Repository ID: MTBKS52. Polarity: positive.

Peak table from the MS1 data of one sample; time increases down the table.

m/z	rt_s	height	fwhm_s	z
337.277	831	1.9e1	9	-
142.991	831	2.0e1	3	-
102.087	831	8.7e0	3	-
399.308	832	1.7e1	5	-
424.370	832	1.6e1	4	-
113.519	832	8.1e0	5	-
438.372	833	1.7e1	4	-
417.245	833	1.6e1	4	-
128.954	833	1.3e1	3	-
145.957	834	3.3e1	8	-
241.885	834	2.4e1	12	-
114.013	834	8.1e0	12	-
113.969	835	1.7e1	4	-
466.417	835	1.3e1	4	-
140.997	835	4.9e1	22	-
125.966	835	1.3e1	6	-
100.956	835	1.2e1	7	-
496.403	835	6.5e0	4	-
185.988	835	6.1e0	9	-
141.987	836	4.1e1	6	-
158.960	836	1.7e1	4	-
335.279	836	7.1e0	8	-
337.275	836	1.8e1	8	-
182.188	836	1.0e1	5	-
141.959	837	2.4e1	6	-
341.371	837	1.4e1	4	-
614.487	837	1.2e1	9	-
102.128	837	8.1e0	8	-
884.604	837	7.1e0	7	-
140.992	837	3.8e1	4	-
141.954	837	2.4e1	7	-
702.523	838	1.2e1	6	-
223.989	838	2.5e1	10	-
250.865	838	7.1e0	3	-
426.418	838	6.1e0	3	-
112.517	839	3.7e1	42	-
622.610	839	6.1e0	6	-
178.988	839	7.2e0	5	-
143.959	840	5.1e1	4	-
101.009	840	1.5e1	11	-
570.458	840	1.5e1	6	-
594.587	840	7.0e0	3	-
182.960	842	2.8e1	7	1
138.980	842	1.3e1	14	-
658.518	842	1.2e1	3	-
592.591	842	6.1e0	4	-
186.977	843	3.3e1	8	-
144.980	843	1.6e1	6	-
114.018	843	1.3e1	18	-
452.415	843	1.2e1	5	-
568.577	843	9.1e0	5	-
532.366	843	7.1e0	4	-
579.567	843	6.1e0	4	-
818.618	844	1.7e1	3	-
140.953	844	1.2e1	4	-
790.567	844	2.2e1	4	-
482.415	844	1.1e1	7	-
751.516	845	1.1e1	4	-
153.956	845	7.1e0	4	-
144.985	846	1.9e1	6	-
182.191	846	1.2e1	2	-
102.125	846	7.1e0	8	-
125.973	846	9.1e0	3	-
185.989	846	8.4e0	4	-
113.965	847	1.6e1	4	-
570.466	847	1.0e1	3	-
752.523	847	7.1e0	5	-
223.993	848	2.7e1	10	-
100.011	848	1.8e1	5	-
746.545	848	1.3e1	4	-
182.197	848	1.1e1	3	-
352.324	849	3.2e1	4	-
154.971	849	1.3e1	4	-
566.553	849	6.1e0	4	-
140.998	849	4.5e1	12	-
165.989	849	2.1e1	8	-
286.904	849	1.1e1	7	-
614.456	849	1.1e1	4	-
453.402	849	7.1e0	4	-
427.400	850	6.1e0	4	-
408.357	850	1.0e1	4	-
179.001	850	8.1e0	5	-
165.987	851	1.9e1	7	-
715.176	851	8.1e0	7	-
101.008	852	1.4e1	9	-
247.880	852	6.1e0	7	-
616.578	853	6.3e0	2	-
417.238	853	1.2e1	3	-
282.920	853	9.1e0	6	-
156.995	854	1.9e1	4	-
113.964	854	1.3e1	3	-
109.520	854	6.1e0	4	-
733.443	854	5.6e1	6	-
711.471	854	5.3e1	8	-
112.518	854	4.0e1	36	-
497.314	854	3.2e1	4	-
113.017	854	3.1e1	7	-
145.957	854	2.3e1	3	-
271.089	854	2.0e1	3	-
112.968	854	8.1e0	3	-
100.956	854	7.1e0	5	-
243.890	855	5.0e1	7	-
526.432	855	1.3e1	5	-
648.652	855	1.2e1	3	-
480.438	855	1.1e1	5	-
113.518	855	1.0e1	5	-
607.603	855	7.1e0	5	-
756.506	855	8.1e0	4	-
110.020	856	2.4e1	12	-
117.963	856	1.4e1	8	-
580.574	856	7.1e0	5	-
570.457	857	2.1e1	4	-
313.896	857	1.0e1	4	-
113.970	857	1.0e1	3	-
813.396	858	1.7e1	5	-
144.984	858	1.5e1	10	-
608.622	858	8.1e0	5	-
245.883	858	2.7e1	5	-
728.483	858	1.4e1	5	-
599.406	860	4.1e1	4	-
634.410	860	1.9e1	3	-
101.969	860	6.4e0	5	-
617.417	860	3.9e1	4	-
615.394	860	2.5e1	3	-
337.279	860	2.1e1	6	-
101.070	860	1.9e1	2	-
573.386	860	1.3e1	3	-
137.967	860	9.1e0	4	-
115.965	861	3.0e1	18	-
355.283	861	1.7e1	3	-
156.987	861	1.1e1	5	-
487.345	861	1.9e1	4	-
244.890	861	9.1e0	3	-
554.570	861	6.5e0	4	-
138.975	862	1.4e1	3	-
570.451	862	1.1e1	6	-
538.526	862	1.0e1	4	-
574.518	862	8.1e0	4	-
100.011	863	2.4e1	4	-
620.616	863	8.1e0	4	-
295.886	863	7.1e0	3	-
245.880	863	2.5e1	4	-
564.564	863	1.4e1	4	-
639.162	863	7.7e0	3	-
141.985	864	5.2e1	10	-
282.915	864	8.4e0	4	-
142.989	864	2.3e1	6	-
141.954	864	1.6e1	5	-
100.961	864	8.1e0	3	-
186.982	865	3.8e1	16	-
576.559	865	8.1e0	5	-
111.523	866	4.8e1	4	-
165.989	866	2.2e1	14	-
258.908	866	8.1e0	4	-
101.510	866	1.7e1	8	-
144.979	867	1.7e1	9	-
380.338	867	1.2e1	3	-
622.627	867	1.1e1	8	-
578.569	867	9.8e0	8	-
607.580	867	6.1e0	5	-
157.005	868	1.1e1	4	-
408.368	868	9.1e0	8	-
528.435	868	8.1e0	6	-
540.427	868	8.1e0	7	-
145.953	868	2.6e1	8	-
552.546	868	1.4e1	3	-
356.289	868	6.1e0	4	-
158.967	869	1.9e1	6	-
378.352	869	1.7e1	6	-
114.014	869	1.2e1	7	-
149.028	869	8.7e0	6	-
182.966	869	3.5e1	6	-
492.437	869	1.6e1	4	-
613.215	869	1.2e1	5	-
284.913	870	3.2e1	16	-
241.884	870	1.8e1	4	-
138.976	870	1.4e1	6	-
664.683	870	7.1e0	4	-
146.974	870	6.7e0	4	-
245.878	870	3.0e1	3	-
338.340	870	1.4e1	3	-
113.965	870	1.2e1	14	-
658.487	870	7.1e0	5	-
444.338	870	6.8e0	5	-
550.531	871	9.1e0	6	-
408.368	871	9.1e0	8	-
357.265	871	8.1e0	4	-
101.506	871	1.6e1	7	-
443.332	871	9.9e0	3	-
576.534	872	1.2e1	11	-
685.133	872	1.2e1	6	-
650.642	872	8.1e0	6	-
470.466	872	9.5e0	4	-
663.454	872	7.1e0	4	-
578.204	873	1.1e1	4	-
678.679	873	6.1e0	6	-
182.963	873	3.8e1	13	-
145.959	873	2.9e1	5	-
536.521	873	1.5e1	3	-
156.995	873	1.3e1	5	-
250.859	873	9.1e0	3	-
102.129	873	7.1e0	5	-
566.565	874	1.8e1	10	-
662.652	874	8.1e0	6	-
144.988	874	1.5e1	5	-
670.614	874	7.1e0	8	-
580.568	875	1.7e1	4	-
504.450	875	7.1e0	4	-
141.986	875	3.9e1	3	-
540.191	875	2.9e1	3	-
117.960	875	1.6e1	11	-
532.489	875	1.3e1	3	-
286.907	875	1.2e1	4	-
536.182	875	1.0e1	4	-
502.456	875	8.1e0	3	-
223.989	876	2.5e1	3	-
110.017	876	1.5e1	4	-
101.071	876	2.3e1	21	-
271.092	877	3.6e1	5	-
519.467	877	8.1e0	5	-
100.957	877	8.1e0	9	-
604.585	878	1.4e1	8	-
138.972	878	1.1e1	4	-
452.406	878	1.4e1	5	-
182.186	878	9.1e0	6	-
271.098	879	4.1e1	5	-
639.130	879	2.4e1	4	-
244.882	879	1.2e1	4	-
576.553	879	1.2e1	4	-
156.992	879	1.0e1	4	-
632.596	879	8.1e0	3	-
270.601	879	2.6e1	5	-
506.468	879	1.3e1	6	-
364.338	879	1.1e1	6	-
245.885	880	2.3e1	5	-
484.284	880	1.1e1	3	-
433.235	880	9.9e0	7	-
290.612	880	2.6e1	7	-
965.531	880	2.0e1	4	1
534.509	880	1.5e1	3	-
593.589	880	1.4e1	5	-
553.544	880	1.1e1	4	-
492.472	880	9.1e0	4	-
443.339	880	9.1e0	6	-
640.119	881	1.3e1	7	-
271.596	881	1.2e1	6	-
144.986	881	2.0e1	6	-
574.527	881	9.1e0	3	-
137.964	881	9.1e0	8	-
102.127	881	8.1e0	3	-
987.484	881	7.1e0	5	-
483.269	882	3.3e1	7	-
536.515	882	1.6e1	3	-
538.526	882	1.5e1	5	-
101.505	882	1.4e1	12	-
563.530	882	9.1e0	4	-
685.116	882	1.6e1	5	-
541.190	883	5.7e1	5	-
140.999	883	5.1e1	4	-
312.268	883	2.9e1	2	-
165.993	883	1.6e1	8	-
634.624	883	1.3e1	5	-
539.536	883	1.2e1	5	-
566.554	883	2.3e1	4	-
552.544	883	2.1e1	6	-
620.597	883	1.8e1	3	-
582.593	883	1.4e1	4	-
468.454	883	1.3e1	5	-
110.017	883	1.3e1	10	-
223.994	884	2.7e1	5	-
617.416	884	1.2e1	4	-
560.522	884	8.1e0	4	-
113.958	884	7.5e0	5	-
270.597	884	2.2e1	3	-
540.432	885	1.5e1	5	-
604.565	885	1.2e1	3	-
532.484	885	1.2e1	3	-
633.589	885	8.1e0	9	-
182.965	885	3.2e1	5	-
156.990	885	1.7e1	2	-
521.240	885	1.3e1	2	-
537.195	885	1.1e1	4	-
704.700	885	8.1e0	4	-
544.482	885	8.1e0	4	-
606.596	886	2.6e1	5	-
590.567	886	1.2e1	6	-
636.653	886	1.1e1	4	-
186.979	886	3.9e1	6	-
546.503	886	1.7e1	5	-
687.124	886	9.1e0	5	-
140.995	887	5.5e1	4	-
534.511	887	1.8e1	5	-
576.545	887	1.6e1	7	-
504.445	887	1.1e1	4	-
125.970	887	1.0e1	4	-
284.912	887	3.6e1	4	-
522.495	887	1.6e1	5	-
422.375	887	1.3e1	2	-
100.953	887	8.7e0	4	-
142.991	888	2.0e1	5	-
592.569	888	2.0e1	7	-
314.272	888	9.1e0	4	-
612.630	888	6.7e0	5	-
311.262	888	5.1e1	6	-
541.202	888	3.8e1	3	-
186.983	888	3.8e1	5	-
145.958	889	3.2e1	7	-
165.992	889	2.3e1	9	-
608.603	889	1.7e1	3	-
927.234	889	9.1e0	6	-
607.591	889	9.1e0	6	-
621.611	889	6.1e0	4	-
582.580	889	2.1e1	5	-
115.964	890	2.6e1	3	-
223.993	890	2.3e1	5	-
524.507	890	2.1e1	5	-
593.594	890	1.2e1	4	-
401.285	890	9.1e0	6	-
102.507	890	8.1e0	6	-
678.691	890	1.0e1	6	-
443.339	890	8.1e0	8	-
549.516	891	1.0e1	3	-
112.517	891	4.2e1	13	-
518.453	891	1.4e1	5	-
584.586	891	1.3e1	3	-
291.613	891	9.1e0	5	-
580.572	892	2.3e1	6	-
540.204	892	1.7e1	2	-
564.530	892	1.7e1	5	-
634.638	892	1.4e1	4	-
246.882	892	1.2e1	3	-
478.429	892	1.1e1	3	-
578.565	892	2.2e1	4	-
114.016	892	1.2e1	9	-
507.461	892	1.2e1	4	-
183.969	892	9.1e0	5	-
564.547	893	2.3e1	8	-
313.905	893	2.0e1	4	-
540.559	893	1.9e1	3	-
562.531	893	1.7e1	7	-
624.655	893	1.2e1	6	-
188.981	893	1.0e1	5	-
651.684	893	9.1e0	6	-
538.535	894	2.3e1	6	-
618.579	894	1.7e1	4	-
636.618	894	1.5e1	3	-
563.521	894	1.1e1	6	-
617.563	894	7.5e0	5	-
490.426	894	9.1e0	5	-
500.512	894	7.1e0	4	-
128.956	894	6.1e0	6	-
539.183	895	3.6e1	4	-
576.553	895	1.9e1	8	-
620.615	895	1.6e1	10	-
602.551	895	1.4e1	5	-
357.262	895	6.1e0	6	-
809.362	895	1.7e1	4	-
581.580	895	1.4e1	6	-
656.607	895	1.0e1	7	-
124.968	895	8.1e0	4	-
650.656	896	1.6e1	2	-
546.519	896	1.6e1	3	-
662.652	896	1.5e1	3	-
493.460	896	7.1e0	4	-
145.956	896	3.8e1	6	-
165.990	896	2.6e1	5	-
520.491	896	2.3e1	6	-
532.480	896	2.1e1	7	-
550.529	896	2.0e1	4	-
149.020	896	1.3e1	3	-
245.881	897	4.5e1	12	-
284.914	897	4.1e1	7	-
596.609	897	2.3e1	7	-
526.533	897	2.1e1	10	-
117.964	897	2.0e1	3	-
138.978	897	1.9e1	3	-
215.892	897	1.1e1	3	-
528.419	897	8.1e0	3	-
536.504	897	2.8e1	3	-
244.889	897	1.9e1	3	-
247.885	897	1.3e1	3	-
810.342	897	9.1e0	5	-
169.982	897	7.1e0	5	-
566.565	898	2.3e1	5	-
596.595	898	1.7e1	4	-
644.591	898	1.5e1	7	-
643.587	898	8.1e0	3	-
634.628	898	2.7e1	7	-
604.575	898	2.4e1	3	-
114.014	898	1.8e1	6	-
112.089	898	1.7e1	2	-
523.507	898	1.4e1	4	-
144.988	899	2.9e1	6	-
548.523	899	2.4e1	6	-
453.788	899	2.4e1	5	-
775.416	899	1.7e1	4	-
156.994	899	1.5e1	5	-
518.467	899	1.5e1	4	-
103.956	899	1.0e1	6	-
607.597	899	1.5e1	10	-
